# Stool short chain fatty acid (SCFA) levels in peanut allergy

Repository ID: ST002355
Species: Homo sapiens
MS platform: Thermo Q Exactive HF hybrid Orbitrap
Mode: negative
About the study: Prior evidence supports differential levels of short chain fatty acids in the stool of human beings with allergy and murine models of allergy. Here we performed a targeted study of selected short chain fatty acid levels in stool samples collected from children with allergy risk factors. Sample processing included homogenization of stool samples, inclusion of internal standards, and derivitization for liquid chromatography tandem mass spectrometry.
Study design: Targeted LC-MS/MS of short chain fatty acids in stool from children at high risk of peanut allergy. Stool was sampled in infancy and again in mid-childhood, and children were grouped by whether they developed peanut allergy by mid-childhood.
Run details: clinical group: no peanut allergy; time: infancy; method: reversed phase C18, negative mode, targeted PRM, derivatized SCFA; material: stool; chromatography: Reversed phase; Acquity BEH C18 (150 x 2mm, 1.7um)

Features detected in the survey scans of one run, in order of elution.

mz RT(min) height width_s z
295.0797 4.76 2.3e4 8 -
199.0733 4.77 3.7e4 4 -
203.0761 4.77 3.0e4 11 -
161.0551 4.77 2.9e4 14 -
335.1112 4.77 4.3e4 54 -
279.0736 4.77 2.9e4 9 -
208.0360 4.77 2.8e4 5 -
349.1268 4.77 2.7e4 6 -
324.0951 4.77 2.4e4 3 -
321.1317 4.77 2.4e4 4 -
229.0943 4.77 2.3e4 2 -
271.1050 4.77 2.3e4 3 -
200.9648 4.78 4.8e4 38 -
162.8382 4.78 2.5e4 4 -
292.0691 4.78 2.3e4 5 -
198.0414 4.78 2.0e4 3 -
310.1160 4.79 4.1e4 41 -
223.0471 4.79 4.1e4 65 -
218.0568 4.79 3.2e4 25 -
181.0360 4.79 3.1e4 52 -
239.0684 4.79 3.1e4 6 -
340.1165 4.79 2.8e4 22 -
179.9356 4.79 2.3e4 4 -
243.0887 4.79 3.4e4 18 -
178.9483 4.79 3.0e4 10 -
257.9582 4.79 2.8e4 3 -
197.0464 4.79 2.7e4 2 -
171.0767 4.79 2.7e4 9 -
259.0838 4.79 2.5e4 3 -
174.0511 4.79 2.5e4 1 -
203.0337 4.79 2.5e4 7 -
334.1272 4.79 2.5e4 3 -
196.0834 4.79 2.2e4 3 -
239.1050 4.79 2.2e4 4 -
162.8926 4.79 2.1e4 2 -
158.0560 4.80 4.2e4 3 -
203.8685 4.80 2.6e4 4 -
236.0675 4.81 2.3e4 1 -
298.0793 4.81 2.1e4 2 -
156.9397 4.81 1.9e4 2 -
281.0892 4.82 5.0e4 49 -
188.0671 4.82 4.2e4 6 -
172.0720 4.82 3.5e4 8 -
358.1273 4.82 3.1e4 39 -
174.0510 4.82 3.1e4 1 -
288.0743 4.82 3.0e4 22 -
337.1268 4.82 2.5e4 6 -
245.0448 4.82 2.4e4 3 -
296.0902 4.82 2.4e4 5 -
188.9122 4.82 4.2e4 32 -
161.0558 4.82 3.7e4 11 -
171.0516 4.82 2.5e4 4 -
236.1151 4.82 2.1e4 4 -
235.0473 4.83 2.7e4 12 -
156.0486 4.83 2.7e4 11 -
182.0928 4.83 2.2e4 5 -
343.1273 4.83 2.1e4 5 -
158.0560 4.83 4.7e4 2 -
273.0743 4.83 4.1e4 39 -
324.1216 4.83 2.3e4 3 -
279.0848 4.83 4.4e4 80 -
218.0336 4.83 3.5e4 57 -
342.1321 4.84 2.8e4 9 -
280.0952 4.84 2.7e4 3 -
214.0388 4.84 2.6e4 11 -
324.0950 4.84 2.3e4 2 -
231.0630 4.84 2.9e4 16 -
370.1271 4.84 2.2e4 3 -
304.1165 4.85 3.9e4 47 -
193.0362 4.85 3.7e4 95 -
217.9616 4.85 3.6e4 44 -
226.0579 4.85 3.0e4 6 -
261.0994 4.85 2.9e4 16 -
349.1267 4.85 2.8e4 3 -
255.1100 4.85 2.7e4 19 -
208.0360 4.85 2.5e4 2 -
339.1324 4.85 2.3e4 2 -
156.9397 4.85 2.2e4 3 -
288.1216 4.85 2.7e4 9 -
261.0741 4.86 4.9e4 58 -
346.1271 4.86 3.8e4 78 -
174.0512 4.86 3.3e4 3 -
188.0669 4.86 3.3e4 2 -
320.1114 4.86 3.2e4 54 -
306.1210 4.86 3.2e4 23 -
271.1052 4.86 2.7e4 11 -
260.0900 4.86 2.6e4 9 -
205.0362 4.86 2.5e4 6 -
197.0563 4.86 2.3e4 8 -
299.1263 4.86 2.6e4 10 -
201.0627 4.86 2.4e4 1 -
156.0307 4.86 2.1e4 3 -
326.1009 4.87 2.9e4 22 -
267.0848 4.87 2.5e4 4 -
302.0897 4.87 2.5e4 4 -
275.1264 4.87 2.5e4 3 -
174.0246 4.87 2.4e4 11 -
151.0697 4.87 3.0e4 17 -
223.0736 4.87 2.8e4 9 -
300.0851 4.87 2.7e4 7 -
